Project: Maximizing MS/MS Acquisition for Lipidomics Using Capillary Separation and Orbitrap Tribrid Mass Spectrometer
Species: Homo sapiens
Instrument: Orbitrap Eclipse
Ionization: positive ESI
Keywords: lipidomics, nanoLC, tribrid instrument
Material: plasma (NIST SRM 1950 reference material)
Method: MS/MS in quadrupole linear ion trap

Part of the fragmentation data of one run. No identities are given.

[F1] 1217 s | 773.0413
221.088   100%
489.943   83%
239.027   78%
224.984   74%
490.739   56%
83.066   55%
491.166   53%
534.461   41%
95.034   34%
166.918   32%
511.860   31%
269.012   30%
295.109   30%
222.219   29%
423.894   26%
465.758   25%
299.067   24%
540.051   23%
148.990   23%
281.148   23%
535.468   22%
296.235   22%
535.026   21%
73.086   21%
713.079   21%
314.174   21%
507.483   20%
523.885   20%
153.985   19%
299.758   18%
575.953   18%
729.333   18%
69.022   17%
522.750   16%
687.039   15%
313.374   15%

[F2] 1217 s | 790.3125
184.025   100%
104.029   10%
541.545   9%
535.340   9%
449.358   7%
489.737   6%
627.924   6%
517.655   6%
313.345   6%
592.375   5%
447.811   5%
674.461   5%
491.293   5%
402.189   5%
774.330   5%
535.686   5%
110.039   4%
728.043   4%
107.909   4%
337.365   4%
732.045   4%
690.138   4%
564.378   4%
303.810   4%
165.075   4%
536.203   3%
247.238   3%
205.764   3%
304.197   3%
589.606   3%
340.119   3%
513.179   3%
260.010   3%
722.222   3%
126.973   3%
669.105   3%

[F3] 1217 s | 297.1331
227.044   100%
72.995   26%
91.085   18%
228.908   17%
225.232   17%
54.980   15%
282.878   14%
226.067   14%
224.895   13%
81.068   12%
133.079   12%
97.077   11%
83.066   10%
93.085   10%
95.045   10%
280.925   8%
111.114   7%
71.066   7%
84.962   6%
121.054   6%
123.127   5%
74.932   5%
109.074   5%
241.098   5%
227.920   4%
213.072   4%
279.330   4%
139.115   3%
281.271   3%
161.147   3%
199.059   3%
254.885   3%
209.191   3%
67.090   3%
187.027   2%
137.138   2%

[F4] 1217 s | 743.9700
539.899   100%
512.833   61%
497.754   54%
621.670   48%
428.834   29%
183.893   29%
412.700   28%
490.397   25%
470.713   24%
455.877   24%
620.833   23%
511.834   22%
526.741   20%
538.901   20%
455.509   20%
443.494   20%
140.153   19%
224.084   16%
240.091   16%
589.185   15%
360.087   15%
496.974   15%
673.774   15%
386.022   14%
529.432   14%
702.975   14%
622.121   13%
399.945   13%
491.192   12%
354.875   12%
356.174   12%
385.666   12%
150.821   12%
241.295   11%
456.229   11%
392.967   11%

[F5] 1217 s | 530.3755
514.351   100%
458.349   86%
457.262   15%
184.085   7%
104.035   6%
513.378   6%
119.070   5%
185.091   4%
105.098   3%
402.217   3%
125.141   3%
514.970   3%
513.893   2%

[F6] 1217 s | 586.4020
457.294   100%
513.366   94%
74.095   20%
401.243   7%
514.002   5%

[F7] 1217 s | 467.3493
340.292   100%
368.353   95%
283.227   32%
184.112   28%
311.296   23%
103.986   13%
328.363   13%
142.067   11%
56.972   11%
133.037   10%
198.131   9%
412.393   9%
89.037   8%
102.033   7%
88.084   7%
433.259   7%
415.238   7%
70.942   6%
450.227   6%
154.202   6%
177.162   6%
85.006   6%
212.169   4%
81.047   4%
95.087   4%
97.068   4%
450.775   4%
152.113   4%
111.041   3%
408.306   3%
410.499   3%
61.933   2%
270.132   2%
202.196   2%
83.049   2%
137.077   2%

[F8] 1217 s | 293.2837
148.999   100%
123.030   58%
101.029   36%
71.057   19%
56.953   18%
95.012   13%
121.052   10%
109.030   8%
275.222   7%
97.063   7%
68.939   6%
107.097   6%
209.227   6%
81.034   6%
195.199   5%
197.243   5%
59.067   5%
66.953   5%
193.169   4%
42.931   4%
153.049   4%
232.959   4%
111.071   4%
125.084   3%
55.015   3%
137.075   3%
196.870   3%
92.937   3%
237.179   3%
257.173   3%
223.231   3%
181.038   3%
134.986   2%
236.848   2%
79.080   2%
102.108   2%

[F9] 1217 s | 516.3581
460.348   100%
459.328   32%
404.307   14%
102.083   12%
403.237   9%
443.305   7%
119.078   3%
499.502   3%

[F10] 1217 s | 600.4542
88.067   100%
513.373   29%
457.243   25%
441.296   6%
182.026   3%
88.966   3%
457.716   2%

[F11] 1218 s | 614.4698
514.394   100%
458.329   76%
103.141   52%
457.269   27%
513.302   11%
597.508   9%
133.117   9%
441.309   7%
88.939   6%
559.295   6%
275.145   5%
569.144   5%
481.159   5%
319.305   5%
355.161   4%
355.803   4%
383.756   4%
515.029   4%
513.787   4%
423.968   4%
543.879   4%
398.150   3%
566.850   3%
541.357   3%
301.166   3%
198.840   3%
306.229   3%
92.947   3%
489.720   3%
199.169   2%
509.949   2%
356.658   2%
184.080   2%
161.072   2%
330.233   2%
449.965   2%

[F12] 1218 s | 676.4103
535.406   100%
184.124   11%
198.106   5%
80.997   4%
536.542   2%

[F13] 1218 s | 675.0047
550.997   100%
466.822   65%
382.846   62%
424.739   52%
508.787   48%
523.779   29%
354.813   26%
524.116   24%
397.654   23%
481.819   16%
439.842   15%
582.995   14%
383.400   11%
396.712   10%
398.883   9%
440.162   8%
418.037   6%
439.030   6%
398.033   6%
425.286   5%
417.184   5%
466.057   5%
422.844   5%
549.890   5%
425.672   5%
509.217   4%
224.256   4%
414.704   4%
615.212   4%
482.902   4%
493.507   4%
368.434   4%
394.763   4%
223.078   3%
490.251   3%
507.684   3%

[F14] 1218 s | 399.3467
70.982   100%
314.330   97%
56.966   96%
87.078   90%
267.073   73%
111.005   73%
129.059   72%
101.070   68%
249.151   67%
85.017   67%
88.099   53%
277.226   48%
147.095   40%
123.121   38%
112.058   38%
102.044   37%
340.111   37%
165.085   36%
72.018   35%
382.136   35%
199.069   34%
129.962   32%
97.026   30%
95.112   27%
136.997   26%
109.068   25%
86.075   24%
373.071   19%
359.045   19%
329.096   18%
295.181   17%
311.158   17%
197.190   17%
239.045   17%
347.386   17%
149.092   16%

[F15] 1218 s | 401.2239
345.272   100%
289.105   34%
57.026   4%

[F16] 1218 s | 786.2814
184.042   100%
309.330   14%
185.174   13%
266.312   11%
112.035   7%
310.283   7%
82.984   6%
267.741   5%
513.201   5%
267.011   5%
291.258   5%
135.142   5%
727.464   5%
95.077   4%
122.125   4%
373.123   4%
125.111   4%
127.990   4%
573.417   4%
197.103   4%
592.236   4%
265.249   3%
198.064   3%
369.056   3%
442.326   3%
340.829   3%
770.590   3%
719.849   2%
417.230   2%
185.971   2%
329.170   2%
477.468   2%
363.132   2%
81.083   2%
80.034   2%
293.139   2%

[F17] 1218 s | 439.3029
383.351   100%
379.293   81%
327.194   28%
421.194   17%
56.904   16%
137.059   15%
102.060   13%
121.035   12%
85.032   11%
109.103   9%
403.356   9%
125.029   9%
97.006   8%
151.070   8%
116.977   8%
89.004   7%
70.947   7%
188.931   6%
227.196   6%
177.089   6%
169.104   6%
329.045   5%
315.243   5%
133.136   5%
285.109   5%
326.879   5%
161.014   5%
284.355   5%
239.079   5%
404.002   5%
195.164   4%
237.216   4%
69.070   4%
152.070   4%
365.144   4%
311.136   4%

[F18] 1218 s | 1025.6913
457.285   100%
513.429   65%
401.210   14%
345.186   3%
458.004   2%

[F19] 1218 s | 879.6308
464.520   100%
535.372   53%
216.047   28%
184.093   24%
879.618   18%
365.122   12%
80.967   9%
461.348   8%
536.328   6%
513.501   5%
453.208   5%
481.359   4%
538.110   4%
457.090   4%
595.702   4%
446.677   4%
86.030   3%
445.114   3%
734.600   3%
283.279   3%
283.853   3%
383.140   3%
442.423   3%
577.119   3%
508.939   3%
298.121   3%
441.896   3%
767.033   3%
110.015   3%
506.141   3%
313.182   2%
458.409   2%
468.378   2%
352.999   2%
637.032   2%
328.060   2%

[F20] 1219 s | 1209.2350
210.235   100%
140.088   14%
126.125   12%
154.054   12%
227.155   12%
271.163   9%
112.106   7%
193.204   6%
731.225   5%
253.142   4%
168.138   4%
98.033   3%

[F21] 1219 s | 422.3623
156.062   100%
138.135   38%
71.091   8%
56.994   6%
85.094   6%
109.054   5%
72.005   5%
149.060   4%
149.954   4%
86.023   3%
127.141   2%
110.127   2%

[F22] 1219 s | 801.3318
184.031   100%
328.300   89%
784.378   48%
267.151   35%
97.019   28%
518.000   20%
85.007   20%
109.094   20%
81.042   19%
71.040   17%
83.116   16%
123.109   13%
185.041   8%
201.189   6%
69.082   6%
428.389   5%
86.091   5%
505.305   4%
441.064   4%
167.101   4%
249.267   4%
316.939   4%
266.297   4%
618.202   4%
137.159   4%
460.166   4%
765.955   4%
739.220   3%
305.307   3%
284.222   3%
280.011   3%
707.653   3%
518.499   3%
218.048   3%
135.012   3%
411.369   3%

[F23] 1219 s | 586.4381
513.462   100%
457.285   96%
73.995   23%
401.324   5%
397.355   2%

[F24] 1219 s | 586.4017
458.280   100%
514.386   95%
457.271   35%
74.036   30%
513.371   29%
250.197   11%
531.379   8%
88.045   5%
569.529   5%
431.336   5%
285.177   4%
402.101   4%
75.087   3%
426.372   3%
485.296   3%
469.106   3%
459.239   3%
475.184   2%
133.075   2%
457.795   2%
154.958   2%
519.338   2%

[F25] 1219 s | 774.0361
310.301   100%
508.938   59%
466.935   45%
424.934   45%
512.854   37%
604.097   28%
540.900   25%
577.075   25%
713.964   23%
382.757   19%
481.841   17%
590.039   14%
239.127   14%
225.027   12%
267.315   12%
491.757   12%
398.779   10%
439.742   9%
714.427   9%
507.869   9%
109.093   9%
524.127   8%
240.791   8%
534.768   8%
226.988   8%
298.941   8%
154.986   7%
299.912   7%
371.169   7%
183.896   7%
477.826   7%
295.181   7%
550.873   7%
482.470   6%
454.708   6%
296.055   6%

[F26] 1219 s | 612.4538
513.471   100%
457.299   93%
368.423   87%
357.038   48%
299.129   39%
354.916   34%
419.428   33%
355.261   30%
223.055   24%
123.081   23%
356.203   18%
556.310   13%
72.973   13%
285.093   13%
201.989   12%
401.181   11%
500.223   11%
83.087   11%
239.037   10%
300.982   10%
286.931   9%
418.890   9%
541.351   8%
417.018   8%
559.323   8%
286.131   7%
545.504   7%
90.980   7%
422.921   7%
149.178   7%
298.798   6%
300.099   6%
394.436   6%
534.328   6%
283.129   6%
73.939   6%

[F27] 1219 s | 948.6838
513.200   100%
457.241   44%
535.280   36%
536.450   23%
184.107   18%
513.503   17%
580.283   16%
703.539   13%
636.022   13%
648.479   12%
865.561   11%
401.238   11%
451.372   11%
430.077   10%
200.844   10%
255.075   10%
782.151   10%
467.251   9%
435.359   9%
450.362   8%
521.222   8%
256.724   8%
678.277   8%
640.706   7%
920.366   7%
531.873   7%
443.467   7%
494.200   7%
538.284   7%
930.825   6%
536.930   6%
299.098   6%
642.777   6%
640.028   6%
510.735   6%
761.146   6%

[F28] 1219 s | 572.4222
513.421   100%
457.308   73%
60.033   25%
184.118   19%
499.335   18%
299.182   14%
387.307   11%
383.359   9%
369.310   9%
443.119   9%
429.226   8%
443.459   8%
313.180   7%
457.755   7%
514.436   7%
74.094   6%
88.964   6%
441.162   6%
69.078   6%
67.035   5%
467.233   5%
554.385   5%
372.144   5%
133.007   5%
537.410   5%
113.116   5%
367.215   5%
80.970   5%
401.254   5%
327.251   5%
413.387   4%
456.957   4%
370.449   4%
123.017   4%
297.940   4%
425.252   4%

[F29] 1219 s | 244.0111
83.025   100%
54.911   80%
72.969   24%
159.883   22%
215.983   13%
111.998   9%
226.121   8%
188.028   7%
84.871   7%
123.053   7%
161.963   6%
157.917   5%
56.971   5%
69.014   5%
81.007   5%
121.083   5%
102.109   4%
103.081   4%
132.137   4%
129.932   4%
97.135   3%
170.019   3%
144.919   3%
84.119   3%
104.959   3%
111.133   3%
57.937   3%
144.022   3%
113.971   3%
106.996   3%
214.137   2%
145.966   2%
201.843   2%
99.073   2%
209.172   2%
141.088   2%

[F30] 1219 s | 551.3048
239.071   100%
240.018   79%
221.070   67%
492.332   54%
225.007   49%
222.115   42%
296.081   32%
300.056   31%
299.097   29%
148.988   29%
295.137   25%
104.055   23%
225.782   19%
167.024   18%
369.996   16%
369.134   16%
382.752   15%
226.112   15%
370.307   14%
495.181   13%
356.026   11%
149.882   9%
168.065   9%
533.531   9%
439.165   7%
355.075   7%
227.131   7%
72.969   7%
282.054   7%
424.807   6%
146.835   6%
314.076   6%
228.138   6%
91.056   5%
281.027   5%
286.007   5%
